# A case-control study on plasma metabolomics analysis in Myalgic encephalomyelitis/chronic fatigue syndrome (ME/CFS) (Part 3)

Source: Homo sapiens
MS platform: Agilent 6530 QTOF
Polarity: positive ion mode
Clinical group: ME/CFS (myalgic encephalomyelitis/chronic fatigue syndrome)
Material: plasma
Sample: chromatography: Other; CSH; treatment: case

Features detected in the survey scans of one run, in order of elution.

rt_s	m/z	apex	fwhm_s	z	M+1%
618	606.973	3.9e3	12	-	-
618	972.883	3.4e3	7	-	-
618	752.559	2.6e3	4	-	-
618	800.719	2.4e3	7	-	-
619	865.726	8.9e3	6	-	-
619	138.126	4.5e3	17	-	-
619	863.781	4.2e3	7	-	-
619	283.262	2.8e3	26	-	-
620	913.794	5.5e3	10	-	-
620	682.643	4.4e3	4	1	69
620	368.271	4.2e3	13	-	-
620	159.028	2.7e3	12	-	-
620	151.095	2.6e3	12	-	-
620	645.556	7.2e3	3	1	54
620	980.861	6.7e3	5	1	68
620	682.650	5.2e3	4	1	59
620	1242.107	3.5e3	3	1	86
620	697.656	3.1e3	4	-	-
620	256.821	3.0e3	11	-	-
620	200.074	2.9e3	8	-	-
621	1020.893	6.8e3	4	1	82
621	891.746	6.7e3	4	1	67
621	966.844	6.2e3	5	1	66
621	381.288	3.4e3	4	-	-
621	414.277	2.9e3	6	-	-
621	752.563	2.9e3	29	-	-
621	1034.910	2.9e3	3	1	68
621	978.829	2.8e3	3	-	-
621	238.208	2.7e3	4	-	-
621	536.914	2.3e3	8	-	-
621	977.830	2.8e3	9	-	-
622	904.757	8.5e3	2	-	-
622	352.248	6.3e3	29	1	34
622	302.144	4.6e3	13	-	-
622	267.256	3.8e3	3	-	-
622	465.373	2.9e3	5	-	-
622	413.266	6.7e3	17	-	-
622	912.796	4.8e3	17	-	-
622	178.121	3.7e3	15	-	-
622	704.633	3.4e3	6	-	-
622	991.916	3.1e3	6	-	-
622	992.905	2.6e3	6	-	-
622	976.822	2.6e3	5	-	-
622	987.717	2.4e3	5	-	-
623	997.888	4.7e3	7	-	-
623	965.824	2.5e3	8	-	-
623	688.551	6.5e3	6	-	-
623	150.026	5.2e3	8	-	-
624	730.536	9.5e3	6	-	-
624	847.447	6.8e3	6	-	-
624	936.805	2.5e3	6	-	-
624	731.531	8.8e3	6	1	51
624	1020.921	7.2e3	2	-	-
624	243.209	5.8e3	6	-	-
624	675.595	2.8e3	8	-	-
624	298.275	2.7e3	4	-	-
625	368.423	3.2e3	5	-	-
625	1378.118	2.7e3	5	-	-
625	689.550	2.6e3	6	-	-
625	270.021	2.3e3	6	-	-
625	664.454	6.0e3	8	-	-
625	845.449	5.5e3	5	1	63
625	257.225	3.7e3	4	-	-
625	161.131	3.4e3	6	-	-
625	390.281	2.8e3	8	-	-
625	680.629	2.2e3	4	1	57
626	300.284	4.9e3	5	-	-
626	313.287	3.6e3	6	-	-
626	165.113	3.4e3	17	-	-
626	233.224	3.4e3	6	-	-
626	826.769	2.9e3	5	-	-
626	285.259	2.5e3	5	-	-
626	866.812	7.4e3	6	1	61
626	195.121	4.5e3	10	-	-
626	299.266	2.8e3	5	-	-
626	272.258	2.6e3	6	-	-
626	271.240	2.4e3	2	-	-
626	1379.115	2.2e3	6	-	-
627	663.453	9.9e3	8	-	-
627	1020.939	8.0e3	3	-	-
627	242.121	6.2e3	14	-	-
627	911.684	5.9e3	6	-	-
627	651.597	5.4e3	6	-	-
627	798.745	4.4e3	6	-	-
627	135.112	4.2e3	3	-	-
627	895.833	3.5e3	3	-	-
627	913.681	3.2e3	3	-	-
627	865.799	2.9e3	3	-	-
627	300.145	8.1e3	13	-	-
627	419.313	2.8e3	4	-	-
628	697.594	5.3e3	3	-	-
628	386.376	5.0e3	7	-	-
628	303.307	4.7e3	28	-	-
628	258.097	4.2e3	12	-	-
628	935.875	3.8e3	10	-	-
628	205.185	2.6e3	24	-	-
628	385.347	2.4e3	7	-	-
628	246.241	2.3e3	19	-	-
628	1684.458	4.9e3	4	1	104
628	230.139	4.8e3	9	-	-
628	194.117	4.4e3	14	-	-
628	275.276	4.3e3	16	-	-
628	912.686	3.4e3	4	-	-
629	869.697	6.1e3	8	1	70
629	940.703	4.8e3	6	-	-
629	772.680	4.1e3	13	1	61
629	1053.616	3.8e3	7	-	-
629	995.654	3.6e3	7	-	-
629	997.659	3.0e3	7	1	80
629	272.264	2.6e3	5	-	-
629	126.109	2.3e3	13	-	-
629	938.812	4.6e3	5	-	-
629	977.817	3.3e3	6	-	-
629	134.098	3.0e3	4	-	-
630	1055.614	4.0e3	7	1	58
630	698.598	2.4e3	7	-	-
630	857.756	3.7e3	6	1	49
630	996.659	3.5e3	6	-	-
630	350.259	3.5e3	8	-	-
630	924.021	2.2e3	8	-	-
631	877.456	5.3e3	5	-	-
631	1054.620	2.5e3	7	-	-
632	939.703	9.1e3	6	-	-
632	941.822	5.8e3	8	-	-
632	381.285	4.4e3	10	-	-
632	275.272	2.8e3	4	-	-
632	997.893	2.8e3	2	-	-
632	978.824	2.8e3	10	-	-
632	921.732	8.9e3	3	-	-
632	963.713	6.9e3	5	1	71
632	939.812	4.9e3	5	1	49
632	869.220	2.3e3	5	-	-
633	550.628	3.1e3	35	-	-
633	551.924	3.5e3	8	-	-
633	368.272	3.5e3	13	-	-
633	913.803	3.4e3	6	-	-
633	1428.385	2.8e3	5	-	-
633	606.971	2.6e3	2	-	-
633	966.729	2.3e3	5	-	-
634	922.738	4.1e3	5	-	-
634	523.878	4.5e3	5	-	-
634	1424.386	2.9e3	5	1	124
634	592.951	2.8e3	7	1	54
634	134.098	2.3e3	7	-	-
635	300.287	4.1e3	17	-	-
635	238.210	3.6e3	12	-	-
635	566.945	4.7e3	6	-	-
636	810.752	3.2e3	11	1	68
636	136.062	2.9e3	5	-	-
636	719.649	2.3e3	7	-	-
636	239.148	2.7e3	11	-	-
637	722.679	4.5e3	5	-	-
637	523.885	4.0e3	5	-	-
637	548.930	3.3e3	11	-	-
637	338.089	3.1e3	6	-	-
637	165.110	2.7e3	4	-	-
637	524.885	2.6e3	11	-	-
637	1034.907	2.3e3	4	-	-
637	545.928	2.3e3	18	-	-
637	695.146	5.1e3	106	-	-
637	764.720	5.0e3	3	1	76
637	258.100	3.3e3	10	-	-
637	254.240	3.0e3	4	-	-
637	230.140	2.8e3	11	-	-
637	393.289	2.5e3	9	-	-
637	710.673	2.2e3	3	-	-
638	654.618	5.5e3	6	1	46
638	736.695	7.7e3	8	1	57
638	904.830	7.4e3	7	-	-
638	383.366	7.2e3	5	1	40
638	135.083	6.2e3	25	-	-
638	242.225	4.7e3	16	-	-
638	841.727	3.4e3	7	-	-
638	195.121	3.4e3	13	-	-
638	136.068	3.2e3	7	-	-
638	242.120	2.7e3	4	-	-
638	982.871	2.7e3	16	-	-
638	1020.894	2.3e3	9	1	74
639	750.712	9.5e3	9	1	58
639	738.712	6.0e3	7	1	50
639	931.821	5.7e3	4	-	-
639	724.695	4.9e3	7	1	48
639	878.814	3.7e3	4	-	-
639	138.126	3.5e3	16	-	-
639	860.777	3.1e3	5	1	64
639	842.743	3.1e3	4	-	-
639	533.905	3.0e3	10	-	-
639	708.660	2.9e3	9	-	-
639	281.263	2.7e3	3	-	-
639	314.780	2.5e3	6	-	-
639	766.586	2.4e3	3	-	-
639	867.743	9.6e3	6	1	73
639	994.884	3.0e3	6	-	-
639	922.865	2.9e3	6	-	-
639	166.105	2.7e3	3	-	-
639	696.656	2.6e3	5	-	-
640	739.711	4.4e3	6	-	-
640	198.862	3.5e3	8	-	-
640	710.680	2.7e3	5	1	57
641	252.226	3.4e3	15	-	-
641	544.921	2.4e3	9	-	-
641	868.750	5.4e3	7	-	-
641	669.636	5.1e3	6	-	-
641	935.873	3.2e3	9	-	-
641	371.353	2.9e3	4	-	-
641	880.786	2.9e3	2	-	-
641	269.249	2.7e3	3	-	-
641	986.917	2.5e3	4	-	-
641	494.408	2.3e3	6	-	-
641	999.926	2.2e3	8	-	-
642	893.764	8.3e3	8	1	59
642	453.229	6.4e3	17	-	-
642	974.901	6.4e3	8	-	-
642	535.913	5.3e3	24	-	-
642	254.822	2.8e3	17	-	-
642	198.180	2.4e3	5	-	-
642	390.281	2.3e3	13	-	-
643	606.977	3.4e3	21	-	-
643	450.359	2.8e3	12	-	-
643	978.849	2.3e3	9	-	-
643	136.066	3.4e3	5	-	-
643	924.013	2.4e3	12	-	-
643	545.937	2.3e3	4	-	-
644	1022.909	4.5e3	10	1	80
644	196.865	3.1e3	12	-	-
644	122.060	1.0e4	4	-	-
644	915.814	9.9e3	7	-	-
644	188.055	4.9e3	14	-	-
644	551.930	4.6e3	14	-	-
644	199.174	3.5e3	7	-	-
644	520.890	3.0e3	2	-	-
644	283.260	2.7e3	17	-	-
645	255.236	6.0e3	22	-	-
645	914.816	5.7e3	10	-	-
645	338.093	4.3e3	14	-	-
645	140.903	3.1e3	8	-	-
645	1036.924	2.9e3	10	1	79
645	979.848	2.3e3	9	-	-
645	197.177	8.6e3	18	-	-
645	750.705	7.3e3	3	-	-
645	267.255	6.3e3	18	-	-
645	523.880	5.9e3	10	-	-
645	764.720	4.4e3	4	1	46
645	766.593	2.6e3	6	-	-
645	209.236	2.5e3	6	-	-
645	219.203	2.4e3	3	-	-
646	778.743	4.4e3	3	1	59
646	368.269	2.8e3	14	-	-
646	694.651	9.6e3	7	1	58
646	695.647	6.2e3	4	-	-
646	778.731	4.6e3	3	-	-
646	238.211	4.0e3	9	-	-
646	592.956	3.6e3	15	-	-
646	548.926	3.0e3	5	-	-
646	520.885	2.9e3	3	-	-
647	954.839	5.5e3	19	-	-
647	272.262	2.8e3	8	-	-
648	547.927	8.1e3	24	-	-
648	982.881	3.5e3	5	-	-
648	968.857	2.7e3	2	-	-
648	931.782	6.1e3	2	-	-
648	199.168	2.7e3	5	-	-
649	480.394	8.6e3	3	-	-
649	566.954	3.9e3	5	-	-
649	414.277	2.8e3	4	-	-
649	134.098	2.7e3	2	-	-
649	830.737	2.6e3	5	-	-
650	397.384	5.4e3	7	-	-
650	577.525	4.0e3	4	-	-
650	194.120	3.6e3	12	-	-
650	465.378	2.7e3	7	-	-
650	916.838	2.3e3	3	-	-
650	871.721	4.9e3	7	-	-
650	890.824	3.7e3	6	-	-
650	979.841	2.7e3	5	1	96
650	1058.645	2.4e3	5	-	-
650	710.684	2.3e3	3	-	-
651	165.113	3.6e3	9	-	-
651	667.634	2.6e3	4	-	-
651	1688.517	2.5e3	3	1	111
651	283.266	2.3e3	5	-	-
651	228.106	6.1e3	16	-	-
651	829.735	5.3e3	5	-	-
651	281.167	4.4e3	7	-	-
651	872.743	3.8e3	4	-	-
651	885.784	3.0e3	5	-	-
651	1498.426	2.9e3	4	1	142
651	1059.640	2.6e3	6	-	-
651	998.694	2.4e3	4	-	-
651	827.789	2.4e3	4	-	-
651	724.711	2.4e3	3	-	-
652	892.835	1.0e4	7	1	68
652	663.460	6.4e3	9	1	50
652	891.825	6.2e3	5	-	-
652	1055.642	3.2e3	6	-	-
652	913.712	3.1e3	6	-	-
652	849.781	2.7e3	8	-	-
652	195.123	5.6e3	6	-	-
652	1022.966	4.4e3	7	-	-
652	261.147	3.3e3	7	-	-
652	924.017	3.2e3	9	-	-
652	848.788	2.2e3	3	-	-
653	898.741	9.2e3	6	1	52
653	150.026	5.2e3	8	-	-
653	230.139	3.9e3	11	-	-
653	350.255	3.7e3	6	-	-
653	386.376	3.6e3	5	-	-
653	924.761	3.3e3	7	1	76
653	205.189	3.3e3	7	-	-
653	915.714	2.8e3	3	-	-
653	884.776	9.8e3	7	-	-
653	950.898	9.5e3	6	-	-
653	242.122	7.3e3	7	-	-
653	943.848	6.4e3	5	-	-
653	675.602	5.3e3	7	-	-
653	955.852	4.5e3	9	-	-
653	1274.178	4.4e3	3	-	-
653	966.746	4.3e3	7	1	79
653	997.684	4.2e3	5	-	-
653	989.929	3.6e3	7	-	-
653	258.099	3.6e3	4	-	-
653	257.226	2.9e3	5	-	-
653	577.521	2.8e3	4	1	55
653	161.131	2.7e3	5	-	-
653	603.540	2.7e3	6	-	-
653	1023.692	2.5e3	5	-	-
653	285.259	2.3e3	3	-	-
654	941.727	8.2e3	6	1	46
654	300.149	7.0e3	10	-	-
654	300.286	4.5e3	7	-	-
654	1057.644	3.8e3	6	-	-
654	689.571	3.8e3	6	-	-
654	551.926	3.5e3	4	-	-
654	999.683	3.4e3	6	1	52
654	737.703	3.0e3	6	-	-
654	731.556	2.9e3	5	-	-
654	968.769	2.7e3	6	-	-
654	912.871	2.3e3	4	-	-
654	642.621	1.0e4	6	1	48
654	352.249	7.1e3	22	-	-
654	651.612	5.4e3	7	1	62
654	923.751	4.6e3	5	-	-
654	696.660	3.3e3	9	-	-
654	243.211	3.1e3	4	-	-
654	219.210	2.4e3	6	-	-
655	965.737	5.2e3	5	-	-
655	350.251	2.8e3	4	-	-
655	275.278	3.1e3	8	-	-
655	313.287	3.1e3	7	-	-
656	689.564	3.7e3	3	-	-
656	955.844	3.6e3	3	1	84
656	383.325	2.3e3	3	-	-
656	178.123	2.3e3	5	-	-
656	724.696	5.3e3	8	1	67
656	414.264	2.5e3	5	-	-
656	667.620	2.3e3	8	-	-
657	413.266	8.1e3	5	-	-
657	740.713	2.2e3	6	-	-
657	464.375	6.6e3	21	1	32
658	480.396	8.9e3	11	-	-
658	998.910	7.9e3	9	1	79
658	862.785	4.2e3	8	1	59
658	353.249	2.9e3	10	-	-
658	976.902	2.9e3	4	-	-
658	698.676	2.5e3	4	-	-
658	710.679	4.8e3	6	1	46
659	726.703	4.1e3	6	-	-
659	712.691	4.0e3	5	-	-
659	696.649	3.9e3	4	-	-
659	252.230	3.6e3	4	-	-
659	508.866	2.4e3	14	-	-
659	1012.923	3.4e3	7	1	68
660	338.094	3.5e3	4	-	-
660	196.865	3.1e3	15	-	-
660	258.096	2.9e3	4	-	-
660	281.161	2.5e3	8	-	-
661	663.453	3.0e3	5	-	-
661	214.091	2.6e3	5	-	-
661	912.881	7.6e3	6	1	41
661	956.918	3.7e3	6	-	-
662	695.144	4.8e3	11	-	-
662	976.918	4.3e3	9	-	-
662	926.894	8.1e3	6	1	43
662	256.821	3.6e3	9	-	-
662	963.897	3.0e3	5	-	-
662	249.251	2.9e3	9	-	-
662	778.594	2.4e3	24	-	-
662	198.863	2.4e3	6	-	-
663	868.825	7.6e3	7	-	-
663	895.785	5.2e3	8	-	-
663	938.904	5.0e3	6	-	-
663	381.284	4.1e3	32	-	-
663	548.928	4.0e3	20	-	-
663	383.360	4.0e3	2	-	-
663	838.785	3.8e3	10	-	-
663	450.357	2.4e3	15	-	-
663	682.646	2.3e3	9	-	-
663	494.410	2.3e3	17	-	-
663	188.056	4.6e3	9	-	-
663	908.849	3.7e3	3	1	51
